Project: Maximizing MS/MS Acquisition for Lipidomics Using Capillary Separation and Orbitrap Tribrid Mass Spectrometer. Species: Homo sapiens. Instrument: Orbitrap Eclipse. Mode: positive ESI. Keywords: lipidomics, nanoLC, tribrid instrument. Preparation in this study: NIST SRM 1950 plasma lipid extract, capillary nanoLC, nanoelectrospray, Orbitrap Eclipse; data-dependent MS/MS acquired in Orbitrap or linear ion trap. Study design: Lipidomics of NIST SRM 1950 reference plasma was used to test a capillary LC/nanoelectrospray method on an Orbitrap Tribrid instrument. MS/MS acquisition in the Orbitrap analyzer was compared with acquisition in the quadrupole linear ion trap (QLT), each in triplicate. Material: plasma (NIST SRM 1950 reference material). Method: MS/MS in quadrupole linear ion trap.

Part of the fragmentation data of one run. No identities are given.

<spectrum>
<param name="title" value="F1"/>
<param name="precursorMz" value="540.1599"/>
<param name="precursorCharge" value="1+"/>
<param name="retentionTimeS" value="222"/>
<mz_values>91.0261 102.0670 108.1131 120.9770 150.8241 166.8651 210.1450 224.8361 225.8380 236.7280 243.2710 243.9041 281.7541 291.2060 298.9680 300.0090 300.7720 301.2060 302.1591 303.0210 327.1801 347.8650 361.0530 364.0110 374.3650 395.3750 400.8801 419.2261 421.9611 451.3450 494.1631 504.9530 506.9030 522.2100 522.5571 530.9710</mz_values>
<intensity_values>27 15 42 17 17 37 18 33 17 20 15 15 18 14 35 16 35 100 26 63 16 36 18 23 27 19 26 34 16 25 21 15 18 36 29 18</intensity_values>
</spectrum>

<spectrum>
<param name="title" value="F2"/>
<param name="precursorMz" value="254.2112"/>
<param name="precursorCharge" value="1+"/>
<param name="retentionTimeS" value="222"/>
<mz_values>56.9850 59.0390 69.0930 70.0570 71.9660 81.0521 82.9981 86.9710 93.0260 95.0791 98.9850 105.1051 107.0381 108.0320 134.0950 138.8770 141.0950 145.0230 152.0201 158.9690 159.9490 160.8521 162.0480 176.9641 190.7990 195.0100 197.1580 201.1880 207.9861 209.0800 210.2181 219.0511 230.1630 230.8541 235.8240 236.1330</mz_values>
<intensity_values>81 41 37 40 45 75 50 27 47 84 100 72 29 39 25 27 27 40 61 31 35 69 33 33 29 83 66 30 65 43 37 49 25 47 58 60</intensity_values>
</spectrum>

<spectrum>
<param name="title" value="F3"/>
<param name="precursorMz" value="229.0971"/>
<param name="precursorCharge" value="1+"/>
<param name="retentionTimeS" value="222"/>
<mz_values>54.9401 56.9580 66.9881 68.9770 73.0070 81.0660 88.0511 95.0220 96.9710 100.0820 101.0020 104.9820 108.0691 109.0770 111.0550 114.0330 115.0780 147.0640 150.9810 173.0300</mz_values>
<intensity_values>11 4 2 17 3 2 6 3 3 100 4 3 24 3 4 9 9 3 7 2</intensity_values>
</spectrum>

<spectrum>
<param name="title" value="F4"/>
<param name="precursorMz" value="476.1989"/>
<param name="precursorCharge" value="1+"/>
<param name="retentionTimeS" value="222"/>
<mz_values>148.9861 149.9590 167.0330 168.0130 169.1170 170.0470 221.0541 221.9971 223.0660 224.0680 225.0640 226.1301 226.8970 227.2040 228.1980 238.7910 240.0761 241.0970 242.0181 294.8370 296.1620 297.0331 298.1230 300.0070 300.9241 301.9950 311.3200 314.0460 355.1700 356.0360 358.3091 370.0510 371.1551 372.0340 372.4560 461.0370</mz_values>
<intensity_values>33 52 49 64 44 21 40 38 74 21 38 69 81 28 27 24 88 100 70 21 27 60 84 85 74 75 20 22 22 47 25 43 42 56 23 27</intensity_values>
</spectrum>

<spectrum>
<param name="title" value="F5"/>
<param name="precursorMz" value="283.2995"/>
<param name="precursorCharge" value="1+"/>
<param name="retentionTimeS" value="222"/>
<mz_values>54.9720 88.0831 142.0660</mz_values>
<intensity_values>11 40 100</intensity_values>
</spectrum>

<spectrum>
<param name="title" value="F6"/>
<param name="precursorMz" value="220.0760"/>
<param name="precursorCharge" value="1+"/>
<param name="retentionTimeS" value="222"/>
<mz_values>77.0080 78.0600 91.9130 94.9880 96.0331 97.0101 105.0321 105.9850 108.0840 120.0720 130.0290 135.9281 141.0060 141.9350 160.0860 162.1181 174.1370 202.1091 203.0970 204.9520</mz_values>
<intensity_values>25 8 2 100 73 2 20 13 3 2 3 2 20 32 4 3 5 19 2 3</intensity_values>
</spectrum>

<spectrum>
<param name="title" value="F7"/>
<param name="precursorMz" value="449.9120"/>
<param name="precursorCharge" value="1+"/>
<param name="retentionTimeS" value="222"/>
<mz_values>74.9580 89.0690 93.0441 98.9440 116.0301 120.0620 133.0671 170.9630 209.0530 209.8800 210.8740 251.2020 265.1720 285.0450 298.9340 314.0700 320.7390 321.0820 322.8630 323.3250 323.9781 333.9790 344.3330 344.9020 353.9771 354.9020 355.2861 359.9690 363.4311 396.1910 400.3120 404.4440 414.1810 414.8620 415.1801 433.0770</mz_values>
<intensity_values>14 11 7 100 8 8 11 7 14 8 51 13 7 21 14 8 12 7 20 20 8 15 7 14 8 13 8 9 12 7 14 9 7 16 15 11</intensity_values>
</spectrum>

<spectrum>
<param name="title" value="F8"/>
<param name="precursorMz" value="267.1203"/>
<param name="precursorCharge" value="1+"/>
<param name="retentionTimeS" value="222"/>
<mz_values>54.8970 56.9310 68.9430 71.0130 72.9221 81.0230 83.0701 84.9621 95.0521 97.0411 99.0620 101.0751 107.0660 109.1270 123.0840 125.1331 133.1200 137.0501 146.9691 151.0760 153.0980 158.9751 161.0900 169.0061 182.9451 185.2090 189.1460 192.8430 208.9281 213.1091 224.8850 231.0070 239.0620 243.9720 249.0291 267.1180</mz_values>
<intensity_values>11 32 14 7 7 9 9 17 11 17 35 5 7 24 21 5 5 8 8 9 8 6 9 9 6 5 6 10 5 9 6 5 8 7 24 100</intensity_values>
</spectrum>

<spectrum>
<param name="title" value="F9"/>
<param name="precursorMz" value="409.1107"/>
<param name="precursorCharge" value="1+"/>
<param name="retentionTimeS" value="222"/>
<mz_values>56.9961 61.9720 70.9641 83.0381 90.9480 101.0141 112.9740 137.1040 150.9370 159.9691 165.0030 167.0050 179.1801 191.0171 214.8351 223.0810 228.9880 233.1820 264.2580 268.8280 270.8700 284.8730 312.7760 330.8941 341.0010 344.8760 345.2140 347.8510 348.7681 349.2810 356.0950 381.2070 386.8210 388.7390 390.8611 391.2460</mz_values>
<intensity_values>10 6 11 6 9 12 6 5 6 5 8 5 6 8 7 5 100 9 6 7 77 5 12 7 6 5 6 7 7 14 5 10 6 10 7 25</intensity_values>
</spectrum>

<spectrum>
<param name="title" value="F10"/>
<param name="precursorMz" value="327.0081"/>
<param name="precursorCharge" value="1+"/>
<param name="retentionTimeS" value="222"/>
<mz_values>52.9980 57.0520 58.9891 72.9900 86.9890 90.8990 98.9710 109.0600 111.1450 137.0990 153.1170 153.9800 171.0850 176.0621 181.9840 190.1461 221.0571 221.8541 225.0910 228.8640 234.0150 239.0710 242.8721 252.0331 300.1681 310.2180</mz_values>
<intensity_values>2 3 3 2 3 8 38 7 6 3 4 6 2 3 3 2 78 3 32 2 4 100 2 8 4 3</intensity_values>
</spectrum>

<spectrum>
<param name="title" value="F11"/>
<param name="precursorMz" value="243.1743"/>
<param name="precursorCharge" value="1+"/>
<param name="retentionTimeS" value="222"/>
<mz_values>57.0191 66.9111 68.9760 80.9161 83.1170 84.0731 84.9800 98.9340 109.0281 110.8981 113.0331 116.8591 121.1511 123.0480 128.9921 130.1280 135.1350 143.0710 145.1590 153.0720 154.9990 157.0060 157.8980 158.9151 169.0751 170.8311 172.9920 175.0410 182.9681 186.9441 201.1041 202.1100 215.2071 217.0340 219.9991 225.0910</mz_values>
<intensity_values>61 16 30 26 16 16 27 26 38 12 100 23 12 37 27 11 21 23 13 12 14 20 12 57 15 17 28 13 46 33 21 27 41 15 18 18</intensity_values>
</spectrum>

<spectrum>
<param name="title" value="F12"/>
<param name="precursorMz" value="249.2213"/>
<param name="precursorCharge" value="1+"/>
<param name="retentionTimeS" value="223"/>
<mz_values>42.9160 55.0410 56.9240 58.9660 80.9820 83.0990 85.9990 93.0870 95.0150 109.0011 118.0531 119.1201 121.1390 133.0290 135.1530 136.0620 137.1021 144.8930 147.0571 149.0111 151.0401 152.9701 157.0251 159.9630 160.9901 163.0240 165.1671 174.9371 177.1591 182.1100 193.0860 205.0440 213.0430 221.2610 230.8410 231.2811</mz_values>
<intensity_values>6 6 54 30 14 9 6 10 15 18 58 29 11 27 9 5 19 9 15 20 19 6 10 11 100 10 5 13 6 5 73 10 6 8 7 14</intensity_values>
</spectrum>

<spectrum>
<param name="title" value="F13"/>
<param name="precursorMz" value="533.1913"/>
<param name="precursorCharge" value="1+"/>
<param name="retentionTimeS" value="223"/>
<mz_values>72.9110 73.9280 91.0940 149.0650 166.9091 167.8210 168.1940 178.9260 221.0350 222.1230 225.1130 225.9100 227.0240 239.0270 240.0260 271.2120 295.2791 296.1511 298.9471 299.8151 300.2281 313.0361 330.3290 339.0280 355.1830 358.9570 359.9950 370.0741 399.1080 435.1680 446.2761 449.3420 464.8120 481.3181 505.9781 510.4891</mz_values>
<intensity_values>42 24 13 22 52 12 23 15 73 60 45 91 17 89 100 11 19 31 60 24 30 10 17 11 18 23 30 24 17 15 12 10 12 14 13 16</intensity_values>
</spectrum>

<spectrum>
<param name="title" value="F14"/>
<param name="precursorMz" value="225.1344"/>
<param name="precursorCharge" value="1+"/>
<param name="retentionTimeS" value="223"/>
<mz_values>54.9040 56.9530 68.9840 79.0151 81.0871 82.9760 85.0630 95.0740 97.1080 99.0000 105.0240 147.1060 165.0500 197.0590 207.2060 209.0880</mz_values>
<intensity_values>100 6 7 10 38 2 2 5 2 4 50 9 5 5 3 5</intensity_values>
</spectrum>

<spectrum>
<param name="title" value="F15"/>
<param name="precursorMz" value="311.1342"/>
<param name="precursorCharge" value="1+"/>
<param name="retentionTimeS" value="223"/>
<mz_values>56.8990 58.9240 69.0951 71.0550 72.9540 91.0061 123.0460 177.0581 221.0851 225.0830 227.0280 238.2920 239.0361 293.2610</mz_values>
<intensity_values>5 4 2 4 18 20 3 2 75 40 10 3 100 3</intensity_values>
</spectrum>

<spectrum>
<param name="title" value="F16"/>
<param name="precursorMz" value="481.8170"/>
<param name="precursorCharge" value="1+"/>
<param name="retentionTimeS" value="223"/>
<mz_values>83.9860 142.9110 195.8730 223.2130 249.8290 258.0390 265.7420 300.9211 305.7430 320.0000 323.7910 332.9710 334.1540 349.2110 361.2780 367.8780 370.8060 374.9790 386.1040 389.2050 389.7511 390.2290 392.1390 392.9320 408.0530 409.8870 414.0011 425.7650 432.3700 436.2000 437.0470 445.8820 447.7310 449.1681 463.5581 464.0201</mz_values>
<intensity_values>6 11 9 7 6 10 8 14 8 9 6 9 9 6 12 6 11 6 7 7 20 7 10 6 47 10 10 100 6 8 6 7 6 6 27 40</intensity_values>
</spectrum>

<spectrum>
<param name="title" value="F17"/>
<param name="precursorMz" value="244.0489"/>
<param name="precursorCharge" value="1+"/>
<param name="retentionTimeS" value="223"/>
<mz_values>54.8961 56.9560 57.9500 68.9090 73.0330 83.0971 84.9240 95.0510 111.9341 114.0751 115.8721 116.9681 121.1450 129.9670 131.9910 138.9951 141.0580 141.9381 157.8731 159.9910 161.9760 180.1620 184.1240 186.2361 188.0190 191.0531 213.8410 215.7870 216.1220 225.9841 234.0171</mz_values>
<intensity_values>76 2 3 3 22 100 9 3 9 2 2 3 2 5 5 2 3 3 4 34 3 3 2 3 10 2 3 4 17 8 5</intensity_values>
</spectrum>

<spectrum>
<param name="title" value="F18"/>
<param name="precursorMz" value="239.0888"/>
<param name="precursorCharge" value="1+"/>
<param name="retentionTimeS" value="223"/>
<mz_values>54.9510 56.9490 58.9660 64.8970 66.8850 69.0390 71.0070 72.9250 81.0220 83.0941 89.0130 90.9870 92.9620 95.0130 105.0711 109.1450 111.0861 119.0791 121.0730 123.0941 125.0190 132.8860 135.0310 137.1010 149.1051 154.9980 161.0100 162.9380 165.0340 169.0821 175.0330 179.2330 193.0811 211.0581 221.1380 221.9501</mz_values>
<intensity_values>4 23 7 3 3 5 7 31 9 6 26 46 4 14 21 10 3 8 8 14 6 3 7 7 5 6 6 7 8 4 4 7 5 6 100 4</intensity_values>
</spectrum>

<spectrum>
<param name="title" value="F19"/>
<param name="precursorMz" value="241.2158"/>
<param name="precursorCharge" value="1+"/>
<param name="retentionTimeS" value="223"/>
<mz_values>57.0090 69.0530 71.0150 81.0861 83.0540 85.1130 86.0780 91.0191 93.0110 95.0760 97.1350 99.0131 105.0071 107.0560 109.0120 111.0000 112.9600 113.9940 124.0820 124.9941 135.1600 137.0041 139.0041 141.9761 144.9681 154.9881 156.9481 158.9521 165.1601 181.1570 185.0231 194.9040 196.9900 199.0321 212.9600 222.9830</mz_values>
<intensity_values>100 41 25 16 44 28 19 16 40 38 20 17 39 15 20 25 19 31 13 32 17 22 15 16 19 12 13 14 13 17 34 14 51 25 37 40</intensity_values>
</spectrum>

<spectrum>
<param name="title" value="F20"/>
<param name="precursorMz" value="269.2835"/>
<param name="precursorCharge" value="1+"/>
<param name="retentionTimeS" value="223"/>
<mz_values>54.9540 56.9911 68.9381 81.0220 96.9670 99.0540</mz_values>
<intensity_values>32 5 4 5 3 100</intensity_values>
</spectrum>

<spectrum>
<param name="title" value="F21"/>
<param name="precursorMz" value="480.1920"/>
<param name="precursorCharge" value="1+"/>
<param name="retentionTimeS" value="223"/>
<mz_values>73.0080 148.8750 150.0570 150.9020 151.9831 178.9540 210.8410 221.1331 222.1451 222.8550 223.1670 226.0641 226.9810 229.0970 241.0390 242.1681 242.8910 243.2070 286.2661 297.0580 299.0591 301.0011 303.1940 308.0590 317.0201 330.8520 339.1230 344.1541 345.1040 355.8120 356.9710 358.7130 363.2240 372.1120 426.7820 462.0880</mz_values>
<intensity_values>25 30 17 20 17 20 26 23 22 44 27 39 61 25 94 31 20 34 20 100 78 23 26 26 16 18 20 25 18 18 28 42 23 18 22 21</intensity_values>
</spectrum>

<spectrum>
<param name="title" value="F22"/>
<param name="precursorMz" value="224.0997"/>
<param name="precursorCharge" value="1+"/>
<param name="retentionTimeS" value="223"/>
<mz_values>55.0190 58.0830 58.9460 72.9670 74.0280 82.9881 85.9200 88.0311 91.0401 91.9761 93.0761 93.9260 100.0990 105.0400 109.0000 111.0900 114.0021 126.8381 127.9360 136.0580 139.9430 141.8510 148.9801 150.0020 154.1830 159.9020 163.9121 165.1591 167.9680 174.8951 177.0811 177.9220 191.9821 196.0381 205.9491 210.0681</mz_values>
<intensity_values>25 24 15 24 36 21 11 9 50 27 35 10 60 16 9 9 9 7 9 9 13 9 88 100 10 14 25 8 40 10 7 19 14 16 12 26</intensity_values>
</spectrum>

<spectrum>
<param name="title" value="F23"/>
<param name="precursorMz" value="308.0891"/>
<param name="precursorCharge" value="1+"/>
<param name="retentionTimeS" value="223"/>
<mz_values>56.9921 75.0220 85.0920 90.9030 98.9240 101.0330 111.0990 120.9721 122.0171 123.1431 129.0040 132.9740 135.0520 136.9011 140.9441 142.8851 152.0411 157.0620 171.0200 173.1631 174.1330 175.9550 178.1770 191.0550 213.0861 214.0501 220.8861 225.7690 241.8181 248.8740 272.1170 275.9361 284.9920 289.8090 290.2861 291.0280</mz_values>
<intensity_values>62 7 5 9 10 100 7 49 16 11 23 6 5 9 11 6 6 6 8 5 7 5 10 5 9 24 7 5 8 14 6 12 6 6 11 5</intensity_values>
</spectrum>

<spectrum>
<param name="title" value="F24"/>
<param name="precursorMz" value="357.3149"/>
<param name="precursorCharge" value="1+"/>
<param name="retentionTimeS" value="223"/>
<mz_values>54.9450 56.9170 68.9061 71.0930 73.0220 73.9831 75.0820 83.0230 84.8781 91.0690 92.0641 92.9841 94.9810 99.0300 108.9731 115.0790 123.1541 142.8640 160.9980 177.1130 214.9450 226.2070 228.0770 240.8840 243.1370 261.1081 270.9080 283.0390 283.3430 284.8540 285.2220 285.9560 286.9301 311.3890 318.8160 339.2130</mz_values>
<intensity_values>6 10 15 10 53 8 14 8 6 57 20 17 13 29 7 19 7 11 13 8 6 8 7 8 7 10 15 7 14 14 7 7 100 15 9 19</intensity_values>
</spectrum>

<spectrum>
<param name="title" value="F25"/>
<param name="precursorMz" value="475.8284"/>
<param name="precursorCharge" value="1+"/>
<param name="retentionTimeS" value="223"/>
<mz_values>72.9881 149.0390 166.9790 220.7730 221.1230 222.9980 225.0090 227.0290 239.0701 281.0840 283.0240 284.9341 294.3511 295.1211 299.0390 313.0270 355.1360 369.0790</mz_values>
<intensity_values>14 54 47 3 67 6 74 6 100 18 3 3 2 56 81 9 13 76</intensity_values>
</spectrum>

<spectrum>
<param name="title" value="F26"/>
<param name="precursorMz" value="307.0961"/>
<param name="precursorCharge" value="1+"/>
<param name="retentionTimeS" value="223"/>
<mz_values>56.9841 58.9721 69.0560 73.0030 81.0470 83.0301 85.1020 91.0270 95.0630 99.0430 109.1291 111.1010 116.8610 123.0090 129.1440 147.0240 151.0100 153.1440 155.0050 164.8000 184.9220 207.1130 213.0061 233.0960 249.0501 273.1340 290.7310 291.1550</mz_values>
<intensity_values>16 100 2 2 3 3 2 5 9 4 5 3 2 23 2 2 5 4 2 2 2 4 3 3 3 3 2 4</intensity_values>
</spectrum>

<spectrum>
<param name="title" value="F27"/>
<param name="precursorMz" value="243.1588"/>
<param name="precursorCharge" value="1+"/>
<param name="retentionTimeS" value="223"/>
<mz_values>42.9241 57.0281 66.9770 69.0070 71.0940 81.0870 83.1030 86.0250 88.0610 95.0751 97.1190 98.8930 102.0800 104.9850 112.9820 115.1250 119.0610 122.1641 123.0270 125.0650 127.0460 135.0441 143.1291 145.0040 157.9030 158.9001 169.1401 173.0231 187.0630 197.0500 201.2500 207.1171 214.9321 220.1150 225.2120 228.0351</mz_values>
<intensity_values>48 63 45 53 30 30 45 55 22 57 20 35 23 38 100 18 24 18 23 27 21 45 34 75 25 99 18 38 32 27 38 32 54 54 37 35</intensity_values>
</spectrum>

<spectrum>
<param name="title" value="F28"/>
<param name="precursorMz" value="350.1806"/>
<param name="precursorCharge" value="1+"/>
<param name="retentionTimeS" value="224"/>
<mz_values>57.9421 71.0690 82.9850 90.9480 98.9961 113.0971 133.0170 143.0800 147.0111 148.0320 149.1950 150.9310 158.1330 159.0091 171.0100 209.2351 213.9930 216.0161 226.8741 229.1870 254.9740 255.7961 260.0740 261.2010 266.0570 272.7380 277.9011 287.2090 289.1811 290.1190 314.2570 322.1340 323.9900 324.3011 332.1480 333.1201</mz_values>
<intensity_values>15 20 23 18 87 46 47 50 68 73 14 22 24 19 100 19 15 19 23 19 26 15 18 15 14 21 29 21 16 59 15 20 15 15 40 31</intensity_values>
</spectrum>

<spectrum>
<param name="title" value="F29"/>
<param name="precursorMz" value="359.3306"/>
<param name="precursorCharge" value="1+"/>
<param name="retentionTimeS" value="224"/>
<mz_values>54.9740 83.0460 91.0730 99.0031 100.0551 120.9191 177.0140 226.0181 237.9781 269.1280 270.1310 324.9450 341.2461</mz_values>
<intensity_values>2 3 5 100 33 2 5 4 5 6 15 2 7</intensity_values>
</spectrum>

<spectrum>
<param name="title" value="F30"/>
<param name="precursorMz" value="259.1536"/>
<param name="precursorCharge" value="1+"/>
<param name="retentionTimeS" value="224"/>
<mz_values>44.9401 54.9330 56.9880 68.9621 81.0620 83.0271 84.9800 85.9590 95.1190 96.9970 99.1380 100.9990 109.0300 111.0870 119.1170 122.9281 130.0471 133.0130 134.9410 136.9891 138.9611 146.9490 157.9910 159.0600 166.9500 175.1150 184.8860 186.8391 199.1890 203.0450 211.0480 212.9841 214.8490 215.2050 217.1370 241.0140</mz_values>
<intensity_values>18 38 44 27 28 16 21 30 23 22 30 42 31 56 21 32 17 24 22 22 24 19 19 100 55 52 45 21 20 24 19 71 56 54 17 60</intensity_values>
</spectrum>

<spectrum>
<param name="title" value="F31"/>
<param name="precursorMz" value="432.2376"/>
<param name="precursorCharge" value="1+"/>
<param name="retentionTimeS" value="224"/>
<mz_values>56.9040 69.0870 70.9921 73.0010 85.0480 90.9320 98.9581 109.0901 119.1531 120.0881 128.0511 135.1110 149.0090 154.8290 169.9880 175.0510 178.0700 181.0670 205.1850 208.9520 210.9451 212.9570 214.9571 217.0730 256.7761 287.7330 294.8841 321.1971 323.9621 345.1890 346.7950 361.9920 373.2361 379.0400 397.8570 415.2250</mz_values>
<intensity_values>20 6 36 9 45 4 100 4 64 26 6 14 60 4 4 5 4 4 4 14 19 6 5 10 5 6 5 7 4 6 8 5 6 5 5 16</intensity_values>
</spectrum>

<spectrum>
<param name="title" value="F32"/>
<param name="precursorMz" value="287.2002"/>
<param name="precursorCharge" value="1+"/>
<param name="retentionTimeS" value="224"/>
<mz_values>54.9090 56.9900 62.9251 68.9831 71.0060 73.0170 81.0580 83.0940 84.9950 95.0800 97.0400 99.0380 107.0651 111.0610 123.0870 125.0320 135.0311 149.1510 159.0471 161.0240 161.9111 162.8751 174.9200 183.1411 188.8140 212.8431 215.0820 217.8870 226.1230 229.1930 240.8900 245.2211 251.0911 259.0620 269.2211 270.9821</mz_values>
<intensity_values>21 20 15 51 15 13 10 19 8 16 10 100 15 59 13 28 10 8 13 25 30 19 8 8 8 12 18 11 13 7 10 16 19 18 32 12</intensity_values>
</spectrum>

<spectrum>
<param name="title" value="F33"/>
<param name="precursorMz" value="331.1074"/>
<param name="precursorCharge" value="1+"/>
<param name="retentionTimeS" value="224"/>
<mz_values>54.9101 81.0361 91.0380 92.1291 95.0940 96.9650 99.0140 108.0041 109.0790 111.1010 113.0651 117.0610 149.0591 151.1700 173.0421 174.8700 175.1760 177.0361 198.1331 203.0731 214.9331 222.8570 224.0591 224.9220 226.0071 228.9790 259.1320 262.7310 271.2000 282.8680 313.1380</mz_values>
<intensity_values>5 5 5 3 3 3 100 40 2 5 3 6 2 2 4 2 2 2 2 5 5 3 2 4 2 3 2 2 5 2 4</intensity_values>
</spectrum>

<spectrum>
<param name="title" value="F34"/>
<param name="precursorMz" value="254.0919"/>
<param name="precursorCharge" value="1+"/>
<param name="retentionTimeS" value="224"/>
<mz_values>56.9110 67.0540 70.0350 81.0170 83.0320 84.0250 84.9320 87.0090 95.0741 98.8541 107.0961 109.0850 110.0510 111.0241 119.0720 121.0910 124.1281 134.1270 135.1040 136.1540 140.9421 142.0390 145.1451 150.1461 159.1970 161.1840 163.1160 172.1361 180.1820 181.0770 195.0710 197.1470 198.0540 201.2541 225.9120 236.1910</mz_values>
<intensity_values>58 28 27 46 30 25 52 56 100 42 39 40 32 29 32 31 35 22 28 23 55 60 53 27 29 60 26 55 35 33 38 33 85 29 22 21</intensity_values>
</spectrum>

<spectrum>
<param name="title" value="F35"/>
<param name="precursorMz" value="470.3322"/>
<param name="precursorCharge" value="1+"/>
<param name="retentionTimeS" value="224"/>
<mz_values>59.9140 86.9620 87.9520 101.1121 102.0410 115.0180 117.0700 141.1120 142.1010 147.1801 168.8980 174.9350 197.2120 210.1430 215.2610 231.1410 232.1330 251.1440 257.1980 277.8280 280.0370 297.0630 316.0570 327.3820 328.7200 338.3280 341.0201 355.2981 359.2131 360.4100 381.7190 410.1300 417.2480 434.1001 452.4510 453.2921</mz_values>
<intensity_values>34 80 47 54 31 35 42 68 50 64 43 64 55 80 35 52 57 53 46 29 35 35 55 45 61 30 31 32 54 29 32 49 33 39 36 100</intensity_values>
</spectrum>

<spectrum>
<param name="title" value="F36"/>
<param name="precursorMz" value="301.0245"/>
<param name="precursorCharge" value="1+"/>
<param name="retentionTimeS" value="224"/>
<mz_values>56.9360 68.9850 70.9031 72.9230 81.0490 85.0570 95.0871 98.9110 113.1070 123.1241 126.1171 136.9230 145.0801 150.9930 154.8720 159.0061 173.0230 177.1750 186.9450 201.2410 210.8650 213.2690 215.1420 216.0631 219.0840 231.1971 236.8521 242.0500 243.2040 246.8440 255.0380 260.0020 269.0260 283.1260 284.8730 286.7990</mz_values>
<intensity_values>27 15 19 15 12 14 21 21 51 14 70 11 15 11 20 42 29 13 15 19 19 11 13 33 15 14 11 97 14 18 40 26 10 100 18 11</intensity_values>
</spectrum>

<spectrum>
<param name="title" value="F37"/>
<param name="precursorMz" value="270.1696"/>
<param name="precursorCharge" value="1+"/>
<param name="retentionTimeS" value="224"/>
<mz_values>42.9300 45.9481 55.0040 57.0061 68.9470 70.0310 71.0361 81.0140 82.0030 85.0450 87.0660 91.0741 94.9110 97.1281 99.0180 100.0940 103.0130 109.1240 118.9390 121.0720 121.9880 132.9930 134.0470 135.8891 137.1601 158.1451 160.9320 173.1500 188.0690 210.1930 212.1150 214.0650 217.1491 224.2490 238.0870 253.0111</mz_values>
<intensity_values>5 4 33 23 7 8 20 10 6 9 3 4 5 8 100 79 17 6 7 4 6 4 3 5 4 25 3 3 3 8 3 4 4 3 3 3</intensity_values>
</spectrum>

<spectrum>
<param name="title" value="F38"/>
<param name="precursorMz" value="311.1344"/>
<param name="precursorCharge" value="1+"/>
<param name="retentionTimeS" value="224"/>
<mz_values>56.9990 57.9790 71.0131 73.0120 73.9100 83.0460 87.9970 90.9931 92.0880 103.0270 148.8910 162.9200 166.8940 171.1750 182.9451 199.0091 220.9901 222.1550 223.8481 225.0731 225.9400 226.9340 227.8800 238.1550 239.0540 240.1320 253.8660</mz_values>
<intensity_values>11 3 3 12 6 6 3 22 7 2 4 5 3 4 3 3 31 82 2 26 30 6 4 3 37 100 3</intensity_values>
</spectrum>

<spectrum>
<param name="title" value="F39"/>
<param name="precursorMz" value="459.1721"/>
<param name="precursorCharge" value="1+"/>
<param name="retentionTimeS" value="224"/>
<mz_values>73.0290 91.0870 149.0940 150.1310 161.1640 166.9340 167.8310 168.1670 177.0111 221.0231 222.1031 224.0201 224.9921 225.9491 227.1220 227.9641 238.9000 239.2351 240.0610 242.9560 257.1130 280.8430 281.2310 282.1340 282.9771 285.9011 294.8900 295.2420 296.1511 299.1690 300.0001 312.3340 314.0881 370.1570 416.3651 425.1750</mz_values>
<intensity_values>28 23 40 34 4 33 4 15 7 30 58 9 100 56 10 10 24 47 64 5 6 7 4 10 6 8 12 7 17 54 70 9 7 19 7 5</intensity_values>
</spectrum>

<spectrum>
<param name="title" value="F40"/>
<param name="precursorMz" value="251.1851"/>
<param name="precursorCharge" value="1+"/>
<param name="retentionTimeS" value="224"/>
<mz_values>57.0230 58.9900 60.0260 86.9371 89.0250 99.0821 101.1021 102.9750 109.1000 120.0881 121.0920 123.1011 124.0221 133.0540 134.0231 136.1560 140.0700 141.0100 144.9370 148.8780 149.8560 151.0620 151.9220 162.9720 169.9000 173.9970 178.1540 190.8920 193.0741 196.0590 206.1350 207.9661 224.0040 229.2041 234.2670 234.9550</mz_values>
<intensity_values>36 100 23 7 4 11 15 8 9 7 10 13 5 5 6 7 4 6 6 9 13 10 4 4 7 6 7 7 16 45 11 9 21 8 12 39</intensity_values>
</spectrum>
